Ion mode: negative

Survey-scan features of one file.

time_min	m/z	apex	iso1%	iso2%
17.25	712.504	2.3e1	-	-
17.25	925.218	2.2e1	-	-
17.25	1253.853	1.7e1	-	-
17.25	1023.753	1.7e1	-	-
17.26	135.894	6.2e1	-	-
17.26	741.518	3.3e1	-	-
17.26	1066.799	2.6e1	-	-
17.26	1156.814	2.5e1	-	-
17.26	1143.810	1.7e1	-	-
17.26	563.431	1.6e1	-	-
17.27	889.674	6.8e1	-	-
17.27	871.667	4.2e1	-	-
17.27	705.470	3.7e1	-	-
17.27	991.711	3.5e1	-	-
17.27	437.330	3.5e1	-	-
17.27	339.193	1.8e1	-	-
17.28	847.618	5.5e1	-	-
17.28	701.505	4.6e1	-	-
17.28	869.625	2.1e1	-	-
17.28	509.333	1.8e1	-	-
17.28	1076.787	1.4e1	-	-
17.28	845.597	6.3e1	-	-
17.28	1136.843	6.1e1	-	-
17.28	1108.834	2.7e1	-	-
17.28	236.817	2.5e1	-	-
17.28	965.652	2.2e1	-	-
17.28	219.837	1.9e1	-	-
17.28	733.465	1.7e1	-	-
17.29	199.803	6.8e1	-	-
17.29	829.619	5.9e1	-	-
17.29	937.674	3.6e1	-	-
17.29	1150.839	3.5e1	-	-
17.29	875.643	2.6e1	-	-
17.29	1131.815	2.4e1	-	-
17.29	120.897	1.5e1	-	-
17.30	728.491	3.0e1	-	-
17.30	1440.021	2.9e1	-	-
17.30	1092.807	2.9e1	-	-
17.30	1157.794	2.5e1	-	-
17.30	947.668	2.4e1	-	-
17.30	1005.718	2.4e1	-	-
17.30	153.870	2.2e1	-	-
17.30	1009.739	2.2e1	-	-
17.30	695.461	1.6e1	-	-
17.30	935.681	1.5e1	-	-
17.30	1026.780	1.2e1	-	-
17.31	627.450	4.0e1	-	-
17.31	1137.830	3.6e1	-	-
17.31	1147.827	3.3e1	-	-
17.31	249.147	1.5e1	-	-
17.32	859.616	5.0e1	-	-
17.32	1121.834	3.8e1	-	-
17.32	201.852	3.6e1	-	-
17.32	930.675	3.3e1	-	-
17.32	1141.775	2.4e1	-	-
17.32	1155.825	2.3e1	-	-
17.32	891.659	2.3e1	-	-
17.32	1080.805	1.5e1	-	-
17.32	1057.787	1.4e1	-	-
17.33	845.613	7.0e1	-	-
17.33	909.706	3.6e1	-	-
17.33	1139.796	3.3e1	69	-
17.33	787.573	3.0e1	-	-
17.34	234.818	5.1e1	-	-
17.34	945.691	2.8e1	-	-
17.34	925.242	2.4e1	-	-
17.34	1103.817	2.1e1	-	-
17.34	1091.804	5.4e1	-	-
17.34	1108.810	2.7e1	-	-
17.35	1020.735	2.1e1	-	-
17.36	263.166	6.6e1	-	-
17.36	909.739	3.9e1	-	-
17.36	1071.778	2.9e1	-	-
17.36	967.699	2.5e1	-	-
17.36	907.657	1.4e1	-	-
17.37	713.507	6.5e1	-	-
17.37	991.724	3.5e1	-	-
17.37	932.672	3.4e1	-	-
17.37	1104.816	2.2e1	-	-
17.38	1049.778	7.1e1	-	-
17.38	573.433	6.3e1	-	-
17.38	829.609	5.5e1	-	-
17.38	727.502	4.6e1	-	-
17.38	890.654	4.2e1	-	-
17.38	1120.814	3.8e1	-	-
17.38	1079.783	3.2e1	-	-
17.38	742.500	3.0e1	-	-
17.38	789.548	2.8e1	-	-
17.38	925.219	2.3e1	-	-
17.38	483.337	2.0e1	-	-
17.38	980.709	1.6e1	-	-
17.39	899.663	6.3e1	-	-
17.39	153.868	1.9e1	-	-
17.39	1132.829	1.5e1	-	-
17.39	494.109	1.4e1	-	-
17.39	492.115	1.4e1	-	-
17.39	862.600	1.3e1	-	-
17.39	117.925	5.4e1	-	-
17.39	527.437	5.1e1	-	-
17.39	482.325	4.9e1	44	-
